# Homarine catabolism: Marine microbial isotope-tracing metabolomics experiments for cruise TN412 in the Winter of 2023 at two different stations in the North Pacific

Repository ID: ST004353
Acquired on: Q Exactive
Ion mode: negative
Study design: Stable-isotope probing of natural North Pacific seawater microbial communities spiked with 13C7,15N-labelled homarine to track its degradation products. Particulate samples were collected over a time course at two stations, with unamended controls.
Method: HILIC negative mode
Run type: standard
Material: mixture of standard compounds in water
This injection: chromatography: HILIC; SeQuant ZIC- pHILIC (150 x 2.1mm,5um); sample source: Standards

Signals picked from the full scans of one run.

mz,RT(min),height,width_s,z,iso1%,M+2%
94.040,1.27,8.2e4,12,-,-,-
142.040,1.27,7.0e4,38,-,-,-
152.046,1.27,6.7e4,20,-,-,-
109.051,1.27,6.6e4,20,-,-,-
117.020,1.27,6.5e4,9,-,-,-
92.032,1.27,6.1e4,21,-,-,-
211.074,1.27,4.6e4,13,-,-,-
137.054,1.27,4.3e4,8,-,-,-
137.046,1.27,4.1e4,9,-,-,-
187.062,1.28,1.1e5,16,-,-,-
545.101,1.28,8.4e4,11,-,-,-
173.046,1.28,7.8e4,10,-,-,-
176.082,1.28,4.3e4,10,-,-,-
298.943,1.31,2.6e5,8,-,-,-
85.040,1.34,4.5e4,25,-,-,-
158.072,1.36,6.9e4,18,-,-,-
212.132,1.36,5.5e4,118,-,-,-
284.268,1.37,9.9e4,41,-,-,-
239.067,1.37,9.0e4,9,-,-,-
290.140,1.37,7.8e4,12,-,-,-
95.060,1.37,7.4e4,68,-,-,-
114.935,1.37,5.9e4,16,-,-,-
96.976,1.37,4.3e4,15,-,-,-
241.085,1.37,4.2e4,10,-,-,-
107.049,1.37,3.9e4,8,-,-,-
140.977,1.39,3.7e5,34,-,-,-
473.283,1.39,4.7e4,19,-,-,-
560.316,1.39,4.1e4,9,-,-,-
249.977,1.40,3.5e5,93,-,-,-
61.036,1.40,7.7e4,16,-,-,-
213.074,1.42,2.1e5,16,-,-,-
146.024,1.42,5.0e4,18,-,-,-
184.007,1.42,4.8e4,33,-,-,-
144.964,1.43,4.5e5,6,-,-,-
164.046,1.43,5.4e4,10,-,-,-
435.059,1.43,4.7e4,5,-,-,-
303.034,1.43,4.6e4,8,-,-,-
227.015,1.43,4.0e4,12,-,-,-
116.927,1.45,3.9e5,17,-,-,-
188.094,1.45,8.8e4,29,-,-,-
263.939,1.45,8.4e4,5,-,-,-
265.937,1.45,7.8e4,6,-,-,-
413.077,1.46,1.7e5,8,-,-,-
791.741,1.46,5.9e4,19,-,-,-
295.406,1.46,5.3e4,12,-,-,-
123.067,1.48,1.1e5,16,-,-,-
84.019,1.48,1.0e5,6,-,-,-
134.059,1.48,8.5e4,5,-,-,-
204.089,1.48,7.7e4,7,-,-,-
149.082,1.48,6.8e4,6,-,-,-
174.067,1.48,6.6e4,22,-,-,-
93.045,1.48,6.5e4,5,-,-,-
211.073,1.48,4.9e4,14,-,-,-
115.029,1.48,4.7e4,40,-,-,-
237.089,1.48,4.2e4,13,-,-,-
117.019,1.49,5.4e4,5,-,-,-
732.094,1.49,5.3e4,12,-,-,-
333.192,1.51,2.5e5,11,1,22,-
76.987,1.51,2.2e5,4,-,-,-
127.050,1.56,6.7e4,7,-,-,-
166.062,1.56,5.9e4,11,-,-,-
417.976,1.56,5.8e4,28,-,-,-
125.071,1.56,5.7e4,7,-,-,-
613.298,1.56,4.9e4,5,-,-,-
114.935,1.59,5.0e4,9,-,-,-
61.017,1.60,2.8e5,9,-,-,-
368.884,1.60,7.7e4,10,-,-,-
243.100,1.60,4.9e4,10,-,-,-
171.138,1.62,6.5e4,18,-,-,-
317.124,1.63,1.2e5,9,-,-,-
175.097,1.63,8.8e4,10,-,-,-
139.050,1.63,4.7e4,13,-,-,-
147.030,1.63,4.5e4,33,-,-,-
261.135,1.65,4.5e5,8,1,18,-
165.040,1.65,2.5e5,8,-,-,-
683.440,1.65,5.6e4,8,-,-,-
80.916,1.66,9.7e4,11,-,-,-
188.094,1.66,7.2e4,38,-,-,-
204.089,1.66,5.2e4,8,-,-,-
164.046,1.66,4.4e4,9,-,-,-
155.035,1.66,4.4e4,9,-,-,-
61.001,1.68,3.3e5,10,-,-,-
526.829,1.68,5.6e4,9,-,-,-
89.042,1.71,1.2e5,8,-,-,-
146.024,1.72,3.9e4,8,-,-,-
150.030,1.74,1.1e5,11,-,-,-
169.051,1.74,5.8e4,29,-,-,-
123.019,1.74,5.3e4,37,-,-,-
87.008,1.74,4.6e4,26,-,-,-
161.081,1.75,3.2e5,6,-,-,-
143.107,1.75,1.4e5,14,-,-,-
147.084,1.75,1.4e5,7,-,-,-
303.109,1.75,1.0e5,9,-,-,-
258.135,1.75,7.6e4,9,-,-,-
510.898,1.75,5.5e4,6,-,-,-
71.013,1.75,5.4e4,17,-,-,-
424.930,1.75,4.7e4,8,-,-,-
231.087,1.77,4.6e5,6,1,12,-
146.965,1.77,1.1e5,30,-,-,-
477.912,1.77,7.8e4,8,-,-,-
